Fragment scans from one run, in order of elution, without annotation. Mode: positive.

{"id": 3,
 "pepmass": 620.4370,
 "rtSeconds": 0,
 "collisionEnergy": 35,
 "ms2": {"87.9206": 0.15, "89.0594": 0.37, "133.0854": 0.35, "206.8123": 0.16, "233.1897": 0.23, "277.2155": 0.25, "420.2754": 0.18, "491.2863": 0.16, "517.1960": 0.18, "603.4100": 0.30, "620.4400": 1.00}}

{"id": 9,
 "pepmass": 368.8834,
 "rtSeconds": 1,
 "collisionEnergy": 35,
 "ms2": {"77.8834": 0.10, "117.0797": 0.10, "164.9202": 1.00, "198.2006": 0.11, "223.9319": 0.11, "232.9075": 0.42, "318.8455": 0.15, "324.3485": 0.13}}

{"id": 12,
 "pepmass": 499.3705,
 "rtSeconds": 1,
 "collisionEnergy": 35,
 "ms2": {"106.9684": 0.32, "128.8405": 0.31, "133.0856": 1.00, "164.9204": 0.44, "221.0671": 0.33, "294.8783": 0.50, "430.8751": 0.32}}

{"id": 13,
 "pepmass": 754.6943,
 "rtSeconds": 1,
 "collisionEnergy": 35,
 "ms2": {"89.0594": 0.57, "91.9398": 0.36, "101.0173": 0.45, "111.9303": 0.43, "135.0900": 0.50, "152.1978": 0.56, "288.1074": 0.90, "363.4250": 1.00, "384.9992": 0.81, "385.8826": 0.81, "471.2498": 0.80, "477.7996": 0.83, "548.0052": 0.75, "649.8026": 0.73, "671.3264": 0.67, "700.9791": 0.80, "719.8439": 0.78}}

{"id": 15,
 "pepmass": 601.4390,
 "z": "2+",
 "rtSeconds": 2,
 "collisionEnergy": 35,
 "ms2": {"110.9778": 0.14, "117.0906": 0.16, "120.9826": 0.11, "122.5285": 0.10, "129.8916": 0.13, "132.4981": 0.11, "133.0855": 0.82, "157.6618": 0.13, "164.5215": 0.15, "173.4584": 1.00, "178.1148": 0.14, "191.5429": 0.16, "206.2798": 0.14, "233.3850": 0.15, "256.0401": 0.14, "268.8227": 0.15, "331.0014": 0.15, "417.2616": 0.21, "432.4090": 0.17, "501.6624": 0.21, "603.4044": 0.26, "891.4178": 0.19}}

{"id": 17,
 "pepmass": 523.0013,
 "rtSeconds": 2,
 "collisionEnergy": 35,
 "ms2": {"74.9027": 0.85, "76.0575": 0.77, "77.9636": 0.82, "89.0595": 0.93, "105.9095": 0.75, "133.0854": 1.00, "146.9412": 0.85, "222.2240": 0.93, "305.6770": 0.80, "340.6707": 0.88}}

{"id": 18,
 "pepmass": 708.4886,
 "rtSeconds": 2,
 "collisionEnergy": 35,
 "ms2": {"86.9593": 0.12, "89.0599": 0.27, "113.0743": 0.13, "133.0864": 0.15, "139.8692": 0.13, "155.1291": 0.13, "164.9211": 0.15, "183.7764": 0.13, "243.7334": 0.14, "277.2177": 0.23, "383.1422": 0.23, "432.9512": 0.14, "439.2043": 0.31, "495.2695": 0.68, "551.3298": 0.23, "585.1023": 0.14, "607.3948": 0.40, "663.4571": 0.43, "695.8443": 0.15, "708.4980": 1.00}}

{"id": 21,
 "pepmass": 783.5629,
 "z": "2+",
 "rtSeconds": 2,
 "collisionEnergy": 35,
 "ms2": {"132.4639": 0.10, "133.0719": 0.11, "133.0854": 0.15, "139.1986": 0.09, "164.1840": 0.11, "170.3320": 0.10, "172.3899": 0.13, "173.4586": 1.00, "199.0502": 0.14, "261.4189": 0.12, "955.7013": 0.13, "1402.3737": 0.13}}

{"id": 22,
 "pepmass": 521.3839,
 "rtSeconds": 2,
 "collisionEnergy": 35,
 "ms2": {"87.0439": 0.57, "89.0594": 1.00, "105.0696": 0.64, "109.0322": 0.67, "141.9920": 0.80, "148.0636": 0.60, "176.8539": 0.67, "211.8581": 0.57, "317.7484": 0.65, "340.3748": 0.60, "456.0638": 0.61, "463.7556": 0.70, "488.6777": 0.60}}

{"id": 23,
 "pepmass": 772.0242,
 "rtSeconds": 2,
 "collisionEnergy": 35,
 "ms2": {"89.0594": 1.00, "116.0546": 0.47, "133.0854": 0.71, "230.9708": 0.78, "313.6806": 0.85, "451.1066": 0.71}}

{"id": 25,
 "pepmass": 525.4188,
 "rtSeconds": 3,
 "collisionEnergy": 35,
 "ms2": {"89.0594": 0.85, "133.0857": 0.40, "154.9283": 0.29, "164.9199": 1.00, "235.0583": 0.27, "284.8705": 0.29, "306.8517": 0.69}}

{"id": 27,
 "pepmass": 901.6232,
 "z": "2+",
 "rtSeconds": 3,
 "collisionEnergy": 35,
 "ms2": {"159.1928": 0.10, "159.5468": 0.11, "173.4567": 1.00, "173.4662": 0.53, "173.7448": 0.12, "173.9648": 0.10, "177.9365": 0.14, "187.8947": 0.12, "297.7668": 0.12, "320.9593": 0.11, "334.3454": 0.12, "427.7321": 0.15, "622.8047": 0.13, "868.5734": 0.19, "903.1277": 0.23, "962.4911": 0.14, "1014.9612": 0.13, "1093.3137": 0.15}}

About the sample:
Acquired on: Obitrap ID-X Tribrid
Study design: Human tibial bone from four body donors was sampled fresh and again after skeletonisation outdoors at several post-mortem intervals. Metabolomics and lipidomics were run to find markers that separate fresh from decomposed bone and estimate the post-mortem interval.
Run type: pooled QC
Method: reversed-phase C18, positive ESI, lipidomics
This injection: material: Bone
Data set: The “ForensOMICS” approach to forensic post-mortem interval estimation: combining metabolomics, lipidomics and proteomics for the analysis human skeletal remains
